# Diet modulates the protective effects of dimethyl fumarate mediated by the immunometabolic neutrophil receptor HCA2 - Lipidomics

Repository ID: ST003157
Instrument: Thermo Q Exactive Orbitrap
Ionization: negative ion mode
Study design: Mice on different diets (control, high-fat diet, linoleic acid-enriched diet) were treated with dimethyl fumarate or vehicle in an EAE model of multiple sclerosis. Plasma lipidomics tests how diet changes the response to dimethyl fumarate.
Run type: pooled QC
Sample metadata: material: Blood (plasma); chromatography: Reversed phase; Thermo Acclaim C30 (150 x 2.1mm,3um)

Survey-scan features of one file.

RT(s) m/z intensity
1005 2150.293 2.0e5
1005 1012.657 1.8e5
1005 748.542 1.8e5
1005 1080.644 1.8e5
1005 1417.609 1.7e5
1005 1141.599 1.6e5
1005 2218.278 1.6e5
1005 1607.559 1.4e5
1005 862.657 1.4e5
1005 1216.618 1.3e5
1005 1461.549 1.2e5
1005 832.610 1.1e5
1005 2074.275 1.0e5
1005 1125.625 1.0e5
1005 1193.614 1.0e5
1005 2286.258 9.8e4
1005 1936.300 9.0e4
1005 1261.597 8.4e4
1005 2005.295 8.3e4
1005 1420.581 8.2e4
1005 1027.605 8.1e4
1005 1488.571 8.0e4
1005 2028.328 7.8e4
1005 2096.311 7.5e4
1005 2288.270 7.3e4
1005 1095.591 6.2e4
1005 1339.591 6.0e4
1005 2164.295 5.8e4
1005 1011.640 5.1e4
1005 1407.575 4.8e4
1005 1665.960 4.4e4
1005 1140.597 4.4e4
1005 1122.772 4.3e4
1008 917.651 5.3e5
1008 850.667 3.4e5
1008 1121.613 3.2e5
1008 708.652 2.9e5
1008 1009.683 2.7e5
1008 1257.588 2.5e5
1008 1005.623 2.1e5
1008 1148.628 2.0e5
1008 1325.573 2.0e5
1008 859.762 1.9e5
1008 1073.609 1.7e5
1008 1393.564 1.6e5
1008 754.656 1.5e5
1008 1189.767 1.5e5
1008 1485.598 1.4e5
1008 1284.603 1.4e5
1008 1868.313 1.3e5
1008 989.649 1.2e5
1008 1209.585 1.2e5
1008 1352.592 1.1e5
1008 1022.760 1.0e5
1008 859.804 1.0e5
1008 1277.571 9.9e4
1008 1553.586 9.8e4
1008 1529.537 9.5e4
1008 650.610 9.1e4
1008 2142.265 8.7e4
1008 1345.558 8.7e4
1008 2154.286 7.9e4
1008 1203.615 7.5e4
1008 2208.245 7.2e4
1008 1531.540 7.1e4
1008 867.660 7.1e4
1008 1597.524 6.5e4
1008 1621.569 6.4e4
1008 1004.618 6.0e4
1008 1329.585 6.0e4
1008 1825.377 5.7e4
1008 1072.607 5.6e4
1008 2354.241 5.3e4
1008 1565.962 4.9e4
1008 1165.994 4.1e4
1008 956.659 3.8e4
1010 682.637 4.4e5
1010 888.671 2.3e5
1010 498.785 1.8e5
1010 728.642 1.7e5
1010 830.595 1.7e5
1010 778.579 1.6e5
1010 686.427 1.4e5
1010 996.744 1.3e5
1010 676.397 1.2e5
1010 658.394 1.2e5
1012 500.785 1.5e5
1012 1008.742 1.0e5
1012 771.641 8.9e4
1012 1609.557 5.7e4
1012 842.630 5.6e4
1012 1676.545 5.2e4
1012 734.500 4.5e4
1012 1211.750 3.8e4
1012 2079.301 3.6e4
1014 1104.868 2.5e5
1014 870.705 2.5e5
1014 900.718 2.3e5
1014 1060.652 1.9e5
1014 1739.369 1.9e5
1014 1671.383 1.8e5
1014 938.630 1.6e5
1014 972.591 1.5e5
1014 1875.342 1.5e5
1014 1807.356 1.3e5
1014 914.648 1.3e5
1014 910.611 1.2e5
1014 1128.641 1.1e5
1014 2012.314 1.1e5
1014 718.614 8.8e4
1014 1943.326 7.9e4
1014 982.636 7.2e4
1014 857.780 6.7e4
1014 878.673 6.7e4
1014 955.609 6.4e4
1016 992.666 6.7e5
1016 784.624 4.8e5
1016 978.598 1.0e5
1016 852.613 9.7e4
1016 970.670 8.0e4
1016 1196.630 7.4e4
1016 920.601 5.8e4
1016 945.581 5.2e4
1016 805.584 4.3e4
1016 856.622 4.3e4
1017 692.622 8.3e5
1017 1171.783 1.0e5
1017 888.717 8.9e4
1017 760.609 5.9e4
1017 808.521 4.8e4
1017 1058.759 4.7e4
1017 1074.668 4.4e4
1017 1743.530 3.9e4
1017 988.588 3.4e4
1019 646.616 5.5e5
1019 938.691 3.9e5
1019 684.611 3.7e5
1019 711.629 3.3e5
1019 682.594 2.5e5
1019 709.613 2.1e5
1019 1006.679 1.0e5
1019 762.625 8.0e4
1019 812.536 6.6e4
1019 687.611 6.4e4
1019 730.579 5.5e4
1022 1142.657 3.5e4
1024 976.741 7.2e4
1024 754.580 4.0e4
1026 780.596 2.0e5
1026 998.764 1.4e5
1026 1147.785 9.0e4
1026 692.659 6.1e4
1026 1066.750 5.1e4
1027 1002.757 5.2e4
1027 834.645 4.6e4
1030 622.618 7.7e5
1030 658.595 4.1e5
1030 685.614 3.4e5
1030 810.643 1.6e5
1030 736.612 6.8e4
1030 786.521 5.0e4
1030 784.524 4.5e4
1030 878.632 4.0e4
1032 706.640 2.1e5
1032 660.634 1.3e5
1032 696.611 8.8e4
1032 844.648 6.8e4
1032 723.631 6.0e4
1032 772.626 3.7e4
1035 952.742 5.4e4
1037 914.690 4.9e5
1037 1118.654 5.5e4
1037 1186.641 4.1e4
1037 872.720 3.9e4
1039 677.554 4.0e5
1039 555.480 1.2e5
1039 982.678 1.1e5
1039 756.594 9.8e4
1039 863.717 6.1e4
1039 1050.666 5.7e4
1039 1165.771 5.6e4
1039 794.557 5.3e4
1039 974.764 4.9e4
1039 812.701 4.7e4
1039 756.676 4.1e4
1039 746.566 3.9e4
1039 1256.690 3.8e4
1039 757.678 3.4e4
1040 729.639 6.8e5
1040 984.746 5.0e5
1040 780.636 2.3e5
1040 830.546 1.7e5
1040 828.547 1.4e5
1040 858.711 1.2e5
1040 1052.733 1.1e5
1040 726.664 7.0e4
1040 826.627 7.0e4
1040 1120.720 6.8e4
1040 765.561 6.2e4
1040 722.670 5.8e4
1040 960.830 5.8e4
1040 978.759 5.4e4
1040 808.625 4.2e4
1040 822.641 3.8e4
1040 1188.706 3.7e4
1040 1324.683 3.6e4
1040 848.624 3.6e4
1042 798.519 2.0e5
1042 796.522 1.7e5
1042 779.539 1.6e5
1042 769.511 1.5e5
1042 762.561 8.9e4
1042 894.663 4.2e4
1042 764.680 3.5e4
1044 1010.762 2.5e5
1044 748.609 1.8e5
1044 738.665 1.0e5
1044 794.594 1.0e5
1044 762.529 7.6e4
1044 724.650 5.9e4
1044 928.800 5.4e4
1044 1078.748 5.0e4
1044 714.544 3.9e4
1044 1146.738 3.7e4
1045 664.628 9.3e4
1045 710.634 4.4e4
1045 1072.763 3.6e4
1047 1009.688 1.6e5
1047 742.660 4.3e4
1049 941.700 2.6e5
1049 696.655 9.2e4
1049 813.689 8.9e4
1049 1028.777 3.7e4
1050 870.710 4.0e5
1050 824.704 1.6e5
1050 784.627 1.3e5
1050 887.695 3.7e4
1057 960.750 6.7e5
1057 1028.736 1.4e5
1057 678.646 1.1e5
1057 812.660 8.2e4
1057 1191.788 7.6e4
1057 1096.724 7.3e4
1057 378.156 7.1e4
1057 394.893 5.9e4
1057 1164.711 5.6e4
1057 1232.697 4.7e4
1057 766.699 3.8e4
1057 1300.686 3.7e4
1057 1009.754 3.7e4
1059 986.764 4.6e5
1059 1123.789 1.3e5
1059 1054.747 8.8e4
1059 1060.778 5.3e4
1059 1190.723 5.0e4
1059 1122.734 4.6e4
1059 636.833 4.4e4
1059 1000.819 3.5e4
1062 1048.767 8.8e4
1062 626.364 7.1e4
1062 900.713 6.9e4
1062 726.290 5.7e4
1062 716.261 4.8e4
1065 982.800 1.4e5
1065 1149.804 9.0e4
1065 1009.804 5.6e4
1065 1050.787 4.3e4
1067 682.640 8.2e5
1067 636.634 5.2e5
1067 672.612 2.6e5
1067 786.644 2.5e5
1067 699.631 2.0e5
1067 652.630 1.1e5
1067 720.656 8.8e4
1067 854.632 6.2e4
1067 674.650 4.7e4
1067 750.628 4.3e4
1070 936.749 5.8e4
1070 1008.817 3.9e4
1072 736.686 1.2e5
1072 782.692 6.6e4
1072 1036.778 5.9e4
1072 963.766 5.1e4
1074 680.659 2.9e5
1074 726.665 2.7e5
1074 836.657 1.5e5
1074 716.636 1.4e5
1074 743.655 5.2e4
1074 772.665 5.1e4
1074 1024.769 4.2e4
1074 1062.790 3.4e4
1077 762.625 6.0e5
1077 793.555 3.2e5
1077 808.614 2.9e5
1077 783.526 2.8e5
1077 776.576 2.1e5
1077 776.544 1.8e5
1077 1344.273 1.8e5
1077 943.819 1.2e5
1077 731.558 7.4e4
1077 1352.182 5.9e4
1077 773.497 5.7e4
1077 807.570 4.0e4
1077 1214.801 3.5e4
1077 707.614 3.5e4
1079 810.537 4.1e5
1079 708.653 2.3e5
1079 1334.245 2.0e5
1079 874.693 1.7e5
1079 942.813 1.3e5
1079 924.710 1.1e5
1079 728.558 1.1e5
1079 738.664 1.0e5
1079 756.674 7.7e4
1079 771.665 6.1e4
1079 392.390 5.5e4
1079 1073.763 3.5e4
1082 710.668 1.6e5
1082 1004.772 1.6e5
1082 746.646 5.1e4
1083 884.723 1.5e5
1083 838.718 4.8e4
1083 758.610 4.4e4
1083 974.763 4.2e4
1085 887.728 1.3e5
1085 890.691 1.2e5
1085 812.658 6.5e4
1085 1030.790 5.8e4
1086 859.670 7.2e4
1090 916.707 1.7e5
1090 980.776 8.4e4
1090 984.695 3.8e4
1094 1012.780 4.9e5
1096 1080.766 1.0e5
1096 1148.754 5.6e4
1096 1216.740 4.5e4
1096 1284.726 3.4e4
1098 726.647 5.8e4
1098 1011.768 4.7e4
1099 686.626 6.0e5
1099 713.645 4.4e5
1099 1038.794 1.2e5
1099 764.642 8.3e4
1099 666.644 6.3e4
1099 812.555 6.2e4
1099 810.633 4.3e4
1099 792.713 3.8e4
1099 1106.781 3.6e4
1101 868.745 1.3e5
1101 858.717 4.0e4
1103 862.614 6.7e4
1103 766.697 6.5e4
1103 886.738 3.5e4
1105 740.681 1.9e5
1105 757.671 5.8e4
1107 694.675 2.1e5
1107 1151.820 1.1e5
1107 730.653 8.9e4
1107 985.800 5.4e4
1107 879.604 3.4e4
1108 724.686 1.1e5
1108 1011.820 1.1e5
1108 770.692 5.6e4
1111 662.649 5.5e5
1111 698.626 3.5e5
1111 725.645 2.5e5
1111 1056.766 1.9e5
1111 1124.754 1.1e5
1111 1192.740 1.0e5
1111 938.761 1.0e5
1111 1260.726 7.0e4
1111 1328.715 6.1e4
1111 692.660 5.5e4
1111 1396.703 4.8e4
1111 1464.691 4.6e4
1111 776.643 4.2e4
1111 1532.677 3.4e4
1112 1014.793 2.7e5
1112 1082.777 6.2e4
1112 870.759 4.5e4
1112 1150.765 4.2e4
1118 1010.839 1.9e5
1118 864.839 9.2e4
1118 1064.815 8.7e4
1118 1078.831 8.0e4
1118 619.906 5.2e4
1118 712.892 4.6e4
1118 663.851 3.9e4
1118 1122.773 3.8e4
1118 700.915 3.4e4
1118 808.840 3.4e4
1121 724.876 6.2e5
1121 792.864 4.3e5
1121 646.860 3.1e5
1121 860.852 2.7e5
1121 714.847 2.4e5
1121 316.949 1.9e5
1121 874.868 1.8e5
1121 605.891 1.4e5
1121 964.779 1.3e5
